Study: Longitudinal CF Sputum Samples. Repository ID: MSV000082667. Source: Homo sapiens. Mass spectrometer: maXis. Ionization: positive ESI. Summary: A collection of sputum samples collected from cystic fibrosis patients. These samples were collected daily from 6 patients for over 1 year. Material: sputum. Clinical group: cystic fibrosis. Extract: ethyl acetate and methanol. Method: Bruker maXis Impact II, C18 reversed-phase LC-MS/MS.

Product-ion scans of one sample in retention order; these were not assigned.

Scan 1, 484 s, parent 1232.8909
mz,intensity
138.0507,4
168.0628,8
169.0703,5
184.0726,12
204.0913,5
205.0960,4
366.1400,100
367.1426,34
368.1416,10
520.5054,5
521.5109,4
528.1906,4
691.2396,3
743.5791,4
746.6008,45
747.6066,16
748.6040,8

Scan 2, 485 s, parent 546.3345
mz,intensity
263.0461,12
319.1078,40
320.1142,5
373.3622,4
375.1712,100
376.1750,26
391.3745,3
431.2341,28
432.2337,5
487.2953,8
509.2823,3

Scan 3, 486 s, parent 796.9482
mz,intensity
138.0521,9
168.0632,15
169.0617,3
184.0715,100
185.0771,7
186.0747,7
204.0868,16
264.2674,4
309.1258,4
311.1462,5
366.1401,42
487.3084,4
509.2741,4
520.5034,9
528.1917,4
606.5432,5
607.5541,5
608.5569,8
609.5558,3
653.5643,5
731.2715,4
794.6071,7

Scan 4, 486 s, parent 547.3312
mz,intensity
263.0469,14
319.1073,43
320.1121,13
375.1712,100
376.1748,26
377.1730,4
431.2335,25
432.2369,9
487.3042,5

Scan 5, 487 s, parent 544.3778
mz,intensity
263.0438,7
319.1084,30
341.3288,3
375.1693,100
376.1790,5
431.2327,32
432.2389,3
487.2965,5

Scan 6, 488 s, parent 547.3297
mz,intensity
184.0676,3
263.0445,16
319.1073,54
320.1152,7
375.1705,100
376.1761,28
377.1863,4
393.1846,7
431.2301,23
432.2334,7
487.2926,5
488.2986,4
509.2797,5

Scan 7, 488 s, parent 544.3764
mz,intensity
102.0878,4
235.1309,4
263.0431,5
319.1100,34
341.3268,5
372.3629,5
375.1707,100
376.1725,10
393.1816,5
431.2309,18
432.2357,4
487.2915,11
544.3688,4

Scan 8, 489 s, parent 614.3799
mz,intensity
96.0424,8
126.0531,5
138.0534,81
139.0560,10
144.0629,7
168.0641,54
186.0745,20
204.0852,41
252.2679,7
253.2789,3
256.2689,3
264.2673,100
265.2697,18
282.2770,13
283.2800,5
366.1374,29
367.1370,4
490.5016,4
491.5020,4
502.4975,22
503.4984,9
505.5291,4
520.5059,48
521.5104,21
522.5186,5

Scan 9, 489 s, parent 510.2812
mz,intensity
118.0785,1
238.1195,1
256.2641,2
267.1977,2
277.1636,1
285.1740,1
378.1729,2
397.1570,3
453.2163,30
454.2193,17
455.2140,2
455.2527,1
455.2815,1
471.2337,3
479.2728,1
510.2811,100

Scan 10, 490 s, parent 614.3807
mz,intensity
98.0601,4
126.0517,18
138.0528,100
139.0590,9
168.0640,47
186.0769,23
204.0853,54
205.0863,9
252.2673,11
264.2676,90
265.2719,15
282.2767,12
366.1411,23
367.1422,7
490.5004,7
502.4970,16
504.5060,6
505.5157,5
520.5067,44
521.5071,19
522.5060,3

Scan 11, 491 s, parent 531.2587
mz,intensity
95.0818,6
95.0940,5
118.9180,6
172.9517,6
177.0842,6
181.0820,4
184.0739,5
185.0806,5
195.0716,7
197.0736,5
218.1019,5
238.1076,6
246.9902,6
255.1440,4
264.2660,6
267.1397,6
321.2429,8
341.2983,4
385.8996,5
493.3521,6
531.2589,100

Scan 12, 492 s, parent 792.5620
mz,intensity
184.0721,36
265.2491,3
267.2665,5
341.3016,4
352.2856,4
604.5341,3
605.5499,100
606.5502,47
607.5519,12

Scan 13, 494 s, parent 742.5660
mz,intensity
184.0718,100
603.5311,12
605.5489,18
683.5048,5
742.5619,3

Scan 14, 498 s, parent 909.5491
mz,intensity
184.0715,82
186.0753,8
203.1793,14
283.0202,100
283.1169,8
317.1325,7
341.2668,7
355.0855,9
363.1747,8
391.1714,8
417.8281,8
496.2806,7
556.3931,8
601.3485,7
603.5178,7
627.5266,10
628.5341,20
629.5505,23
631.5601,15
648.4969,10
649.5273,15
677.3677,8
710.4270,10
725.5017,8
762.6169,8
906.7326,21
907.7174,13
909.5410,51

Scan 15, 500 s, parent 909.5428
mz,intensity
95.0837,9
121.1103,7
184.0727,72
184.1277,9
185.0770,8
247.1616,10
264.2698,8
283.0191,100
284.0264,9
342.3380,7
395.3262,7
412.0171,7
427.2450,9
547.2851,7
569.3483,7
605.5649,9
627.5214,10
628.5523,17
629.5484,18
630.5488,20
632.5610,7
647.3531,7
649.5275,11
650.5154,11
697.4547,7
810.4513,7
906.7090,11
909.5544,31

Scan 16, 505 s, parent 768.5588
mz,intensity
146.9776,3
184.0720,100
185.0763,3
341.3026,4
563.5410,4
627.5359,12
628.5358,8
629.5425,6
709.5068,12
710.5147,4
711.5246,4

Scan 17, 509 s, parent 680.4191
mz,intensity
168.0607,1
184.0731,10
267.1200,2
268.1247,3
269.1222,2
313.2737,2
314.2749,2
324.1840,2
325.1928,2
326.1854,1
379.2379,1
401.2430,1
435.1859,1
473.2390,2
495.2596,2
495.4014,2
551.3291,4
552.3299,1
607.3976,3
663.4571,2
664.4556,2
677.4077,3
678.4671,2
680.4190,100

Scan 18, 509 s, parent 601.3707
mz,intensity
81.0666,9
107.0462,15
149.0591,6
149.1304,7
163.1096,21
205.1149,8
219.1723,20
223.0930,6
247.1433,7
266.1460,8
267.1214,100
268.1271,19
309.1502,8
310.1274,6
319.2986,6
323.1822,90
324.1856,18
354.4000,6
365.2144,13
379.2403,16
415.1693,23
433.1978,12
471.2368,17
505.3349,12
527.3032,9
528.3049,11
599.3054,6
599.4058,6

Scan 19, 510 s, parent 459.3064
mz,intensity
79.0484,4
105.0676,5
111.0792,5
153.0846,3
161.0956,3
181.0802,5
184.0712,6
219.1760,5
234.1069,3
244.1434,4
249.1802,4
267.1234,3
303.2691,5
348.1774,3
359.2949,3
367.3303,3
426.3828,3
437.0957,3
454.5071,3
457.3510,30
459.3087,100

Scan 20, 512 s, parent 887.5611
mz,intensity
119.0850,8
145.1022,5
147.1141,5
184.0717,51
185.0785,5
203.1742,10
203.2189,5
269.2253,7
270.2252,5
283.0187,35
341.3049,38
342.3062,6
343.2620,4
472.2300,5
478.2352,5
535.2632,5
606.5598,8
625.5128,8
626.5247,9
627.5310,100
628.5332,54
629.5470,41
630.5565,13
630.5924,7
631.5732,13
884.7491,6
885.5441,12
887.5698,8

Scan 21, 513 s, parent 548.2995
mz,intensity
79.0521,3
91.0538,4
105.0718,5
117.0678,5
119.0835,100
120.0877,17
125.0580,4
133.0640,8
133.0802,4
135.0762,5
177.1632,3
181.1565,3
184.0685,3
199.1081,5
207.9945,4
211.0627,3
225.1330,4
231.0978,4
247.1350,3
261.0439,3
263.1271,10
264.1223,4
264.2704,3
293.2000,3
307.1214,3
334.2263,3
378.4090,4
514.3247,3

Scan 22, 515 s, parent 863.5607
mz,intensity
97.0622,5
106.0731,6
115.0651,5
131.0471,5
135.1157,5
184.0728,40
185.0774,9
191.1391,5
265.2644,5
267.2633,5
332.2148,5
361.2751,9
385.1944,5
396.2172,5
415.3138,5
541.5475,8
566.3136,5
577.5056,5
593.6991,5
601.5157,34
602.5164,7
603.5311,100
604.5338,39
605.5484,42
606.5519,31
620.4178,5
726.5378,5
861.8590,6

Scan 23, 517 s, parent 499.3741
mz,intensity
81.0676,7
95.0859,6
97.0967,4
124.0152,7
150.1212,5
150.1419,6
162.1363,7
163.1094,7
179.0649,10
179.1033,7
181.1203,48
182.1221,5
183.1336,5
190.1132,4
197.0790,15
208.0973,7
208.1318,18
214.1579,5
221.0462,7
226.1370,5
236.1280,100
237.1350,16
238.1240,6
240.2656,6
254.1388,10
303.2274,5
310.2090,9
497.3366,7

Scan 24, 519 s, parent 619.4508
mz,intensity
104.1046,78
108.0821,100
115.0740,48
119.0809,38
136.0858,42
157.1152,43
176.1302,43
217.1943,69
221.1335,41
225.0800,52
231.1533,71
234.1805,38
267.1622,35
283.2660,39
291.2167,37
299.1057,34
349.2721,44
370.2260,42
377.2323,36
389.3133,33
522.5197,55
523.5291,49
541.3807,40
541.5385,35
589.3293,34
617.3780,43
617.4369,48
617.4720,48

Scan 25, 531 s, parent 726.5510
mz,intensity
86.0936,5
95.0832,4
121.0983,5
123.1180,4
135.1131,5
146.9803,13
184.0720,30
185.0765,8
186.0764,8
269.2312,4
337.2721,42
338.2728,9
339.2882,41
340.2919,4
363.2879,6
390.2731,6
392.2922,7
520.5029,6
542.4890,100
543.4923,37
544.4932,4
585.5241,28
586.5188,8
589.5453,4
666.4806,80
667.4854,35
668.4849,7
726.5566,21

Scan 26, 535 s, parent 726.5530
mz,intensity
86.0935,3
109.0986,3
146.9806,19
184.0714,11
186.0752,3
307.2979,4
337.2724,23
339.2876,35
340.2933,4
361.2757,4
390.2751,6
392.2916,4
520.5041,3
542.4897,100
543.4946,38
544.4940,8
585.5236,13
586.5275,5
587.5358,5
666.4826,77
667.4880,34
668.4929,7
726.5594,13

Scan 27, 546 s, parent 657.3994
mz,intensity
83.0456,7
127.0689,5
149.0603,8
163.1086,10
165.0579,4
175.0944,4
201.0898,4
222.1387,4
233.1679,5
267.1451,4
323.1479,100
324.1501,8
379.2107,52
380.2126,19
415.1665,17
415.2256,6
416.1912,5
471.2101,13
472.2100,10
472.2488,6
489.2061,5
489.2452,5
527.2678,16
528.2683,7
529.3618,4
583.3311,7
584.3372,9
585.3275,7

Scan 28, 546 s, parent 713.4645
mz,intensity
86.0930,4
163.1089,7
184.0713,100
185.0783,5
193.1947,4
205.1316,5
259.1673,5
323.1487,63
324.1498,17
324.1950,4
379.2097,54
380.2122,10
415.1723,21
416.1814,6
471.2005,22
471.2387,10
472.2041,8
472.2457,7
490.1982,4
527.2611,13
528.2935,7
542.4890,10
543.4923,6
577.5172,5
583.3298,7
584.3243,4
666.4773,17
667.4850,6

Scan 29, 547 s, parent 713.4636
mz,intensity
95.0859,9
97.1128,10
146.9854,9
184.0718,100
255.1902,9
259.1682,16
264.2606,10
267.1286,12
280.2536,9
306.1648,9
323.1503,16
325.1545,10
328.1171,8
337.2744,37
338.2799,9
339.2862,23
354.1623,12
364.2689,8
378.2688,11
379.2138,22
380.2194,15
542.4899,10
549.4483,8
573.5179,11
577.5191,20
698.5621,8
710.4130,9
711.3915,8

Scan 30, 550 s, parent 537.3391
mz,intensity
95.0778,11
124.0456,8
167.0678,9
179.1001,9
184.0764,9
185.0772,20
213.0744,12
219.0991,14
222.1884,10
236.1249,26
237.1174,19
237.1712,9
254.1370,31
272.1601,9
273.1590,8
278.1390,13
282.2824,9
283.1942,9
293.1609,9
295.1180,8
307.2224,9
309.1298,9
320.1946,9
366.2722,10
391.2301,9
425.2189,12
477.3139,20
537.3400,100

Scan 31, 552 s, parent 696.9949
mz,intensity
95.0881,4
99.0876,4
117.0884,8
123.1195,5
129.0894,5
133.0958,4
155.0063,8
157.1036,6
173.1371,4
175.1368,6
184.0729,31
263.2328,9
273.1777,5
279.2613,4
311.2670,4
337.2718,100
338.2791,18
339.2928,5
350.2488,4
364.2632,26
369.3493,4
383.3000,4
438.2923,9
483.3475,5
493.3577,4
500.3815,4
559.5063,14
564.3777,6

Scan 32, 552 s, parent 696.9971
mz,intensity
121.1044,4
123.0757,4
137.1304,4
143.1391,4
175.1306,9
184.0702,34
263.2382,3
273.1842,6
279.2617,5
309.2804,3
311.2471,7
337.2732,100
338.2804,8
339.2891,9
349.2520,4
364.2595,36
365.1293,4
371.2323,4
389.2608,5
447.3045,5
460.2816,4
552.4955,8
559.5066,14
561.3651,6
564.4216,3
621.4544,7
636.4482,4
693.5298,3

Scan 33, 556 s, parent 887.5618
mz,intensity
184.0725,100
185.0733,15
186.0768,6
187.0890,5
233.1183,5
243.1909,5
283.0133,35
289.1416,6
296.1726,5
327.1751,5
339.2987,6
341.3021,14
349.1627,5
419.2008,5
469.2135,8
531.2141,7
535.2947,6
604.5406,5
626.5239,6
627.5366,48
628.5312,20
629.5469,28
630.5452,8
725.5502,7
830.5977,5
884.6581,5
885.5393,7
887.5677,10

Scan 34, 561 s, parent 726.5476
mz,intensity
95.0839,9
123.1140,4
135.1168,5
146.9807,14
155.0110,5
184.0728,45
185.0730,7
186.0751,8
265.2473,6
279.2674,7
292.2992,6
337.2729,85
338.2794,15
339.2883,59
340.2918,8
390.2743,14
392.2912,16
542.4890,95
543.4933,37
544.4931,8
585.5253,39
586.5241,14
587.5370,13
589.5608,7
666.4823,100
667.4894,38
668.4940,11
726.5547,20

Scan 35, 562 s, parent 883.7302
mz,intensity
184.0718,100
185.0738,13
186.0759,4
605.5629,3
627.5331,6
879.6955,3
880.7141,7
881.7120,5
883.7211,4

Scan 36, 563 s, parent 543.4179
mz,intensity
139.1088,11
153.0909,8
155.0712,13
156.0601,20
157.0643,9
158.0728,7
161.0627,8
165.0535,7
183.0602,21
184.0709,21
185.0790,9
201.0791,9
209.1219,11
236.1302,8
240.1337,21
241.1894,10
243.0853,8
258.1343,19
267.1422,11
310.1966,9
319.1236,9
352.2453,10
394.3934,10
440.3481,7
482.3926,12
483.3890,17
541.4464,9
543.4208,100

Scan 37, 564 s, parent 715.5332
mz,intensity
175.1301,7
184.0714,100
185.0732,4
265.2510,4
291.2121,4
295.1146,3
337.2711,5
339.2867,12
408.2365,4
409.2302,4
505.3384,4
543.5035,3
577.5167,62
578.5203,12
654.4538,6
655.4553,4
703.5652,3

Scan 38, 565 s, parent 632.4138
mz,intensity
123.0363,7
161.0655,11
166.0491,7
174.1302,7
177.1570,7
185.1773,7
211.0980,9
212.0928,7
227.0882,7
265.1600,7
266.1456,11
267.1408,8
288.1993,9
290.1454,8
293.1745,12
308.1396,11
309.1555,18
310.1526,10
362.2014,7
377.2755,10
458.2379,9
460.2649,8
482.3839,7
572.3955,20
572.7325,8
629.9527,8
630.3952,20
632.4118,100

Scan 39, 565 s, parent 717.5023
mz,intensity
184.0719,100
185.0751,5
577.5189,16
578.5230,7

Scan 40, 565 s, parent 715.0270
mz,intensity
175.1301,6
184.0729,100
192.1586,5
233.1742,8
273.2156,7
292.1593,5
297.1285,7
334.1616,10
337.2726,21
339.2870,13
340.2920,7
352.1748,11
378.2718,8
440.2751,5
465.3023,6
482.3048,7
573.5118,8
575.5347,8
577.5171,93
578.5144,11
654.4568,23
655.4533,6
656.4542,6
667.4841,6
703.5726,7
704.5985,6
712.5306,5
713.5103,5

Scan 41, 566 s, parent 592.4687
mz,intensity
86.0950,20
104.1052,83
105.1074,5
115.0729,7
124.9953,15
145.0486,4
154.0779,5
169.1187,5
184.0720,100
240.0964,11
249.1019,7
263.1309,4
265.1502,5
278.8849,4
284.1565,5
320.1355,6
350.1685,5
420.3168,6
420.4006,4
421.2435,6
434.2957,5
439.2636,5
480.2961,7
531.3762,4
532.3837,8
574.3976,6
590.4506,9
592.4736,82

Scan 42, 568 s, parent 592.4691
mz,intensity
86.0941,14
104.1054,86
105.1150,3
124.9976,30
181.0361,4
184.0713,100
185.0761,7
240.0960,3
262.1035,3
286.1488,7
322.1566,5
418.2309,3
419.2424,4
531.3698,4
590.4518,9
592.4703,89

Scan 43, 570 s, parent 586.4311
mz,intensity
107.0826,13
109.1037,21
121.0952,18
124.9950,19
163.0820,18
175.1093,23
178.1148,15
179.0383,23
181.0198,21
184.0687,22
203.1074,36
221.1184,87
231.0978,64
233.1177,20
239.1329,20
249.1125,100
249.1918,17
250.1129,57
253.1706,16
255.0921,14
255.2257,21
267.1463,20
301.1280,19
321.2359,18
346.2675,14
403.2642,15
477.2476,18
529.3614,18

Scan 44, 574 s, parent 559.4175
mz,intensity
81.0481,17
112.0835,18
113.0571,18
122.1008,20
123.1128,15
139.1407,16
177.0871,100
179.0691,32
181.1194,27
182.1264,15
193.0813,16
197.0827,24
199.0921,42
208.1317,38
209.1351,16
221.0785,16
233.2338,21
236.1284,50
277.1367,20
297.1978,21
309.1995,42
336.1427,37
388.2470,24
415.3036,15
448.2637,90
449.2592,16
501.3853,23
557.4337,16

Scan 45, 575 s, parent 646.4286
mz,intensity
161.0953,5
179.1047,5
195.1010,4
205.0876,3
207.1328,9
213.1003,3
216.1039,4
225.1154,4
226.1136,5
234.1462,30
235.1517,10
262.1439,15
266.1385,5
280.1468,15
281.1614,9
334.1748,3
337.2401,4
362.1557,5
403.2578,4
474.2756,11
475.2862,4
534.2975,20
584.3909,4
586.4025,28
587.4057,17
590.4070,5
600.4577,4
646.4254,100

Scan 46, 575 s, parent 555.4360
mz,intensity
150.1252,4
163.1116,5
181.1203,37
197.0800,4
208.1330,21
209.1425,3
226.1422,3
234.1211,4
236.1265,100
237.1290,16
254.1397,8
255.1466,4

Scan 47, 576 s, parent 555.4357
mz,intensity
181.1202,29
207.1234,3
208.1309,18
221.0837,3
234.1137,7
236.1272,100
237.1317,12
252.1202,7
254.1364,10
366.2610,3
446.2576,4

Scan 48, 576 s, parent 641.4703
mz,intensity
86.0972,4
101.0732,5
137.0584,4
201.1317,5
207.1363,17
217.1217,6
234.1475,48
235.1521,7
241.1143,5
262.1446,31
263.1586,4
278.1393,25
279.1389,6
280.1535,100
281.1541,19
282.1623,7
296.1492,8
298.1649,9
300.1188,7
408.2724,6
467.2893,4
472.2617,4
474.3000,4
477.3140,17
578.4487,4
584.3877,7
639.4410,6
641.4614,9

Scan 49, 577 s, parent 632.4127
mz,intensity
126.1119,9
143.0712,8
147.0753,9
153.0517,8
173.1278,9
185.1123,9
205.1911,10
240.0942,8
248.1226,37
249.1511,10
264.1390,9
264.2649,14
266.1414,42
268.1341,10
281.1685,8
283.0826,9
284.1483,36
285.1486,14
293.1736,30
294.1758,24
297.1079,13
333.1786,11
373.2771,8
460.2655,16
491.3267,26
515.4443,8
520.2816,8
632.4146,100

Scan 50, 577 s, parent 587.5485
mz,intensity
118.0865,9
124.9970,7
125.0592,7
133.0986,7
146.0922,7
148.0620,6
153.0835,7
159.0707,10
181.0501,8
184.0703,11
211.0849,7
255.1174,6
256.1080,8
281.1701,6
311.2674,7
325.1966,6
375.1451,9
383.1795,6
409.3074,5
421.2086,6
454.2819,6
455.3089,5
529.3529,17
566.4297,6
585.4922,5
587.5468,100

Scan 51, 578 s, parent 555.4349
mz,intensity
95.0844,6
97.0602,11
105.0702,8
151.0351,7
155.1583,7
163.1087,10
175.0755,8
179.1071,25
181.1214,39
195.1686,8
197.0980,7
206.1151,28
208.1284,28
216.0999,20
223.2098,7
234.1128,41
236.1265,100
237.1326,18
245.1534,8
252.1332,8
252.1900,6
253.1052,6
254.1352,36
277.1378,9
334.1286,25
409.1827,6
446.2656,21
553.8976,7
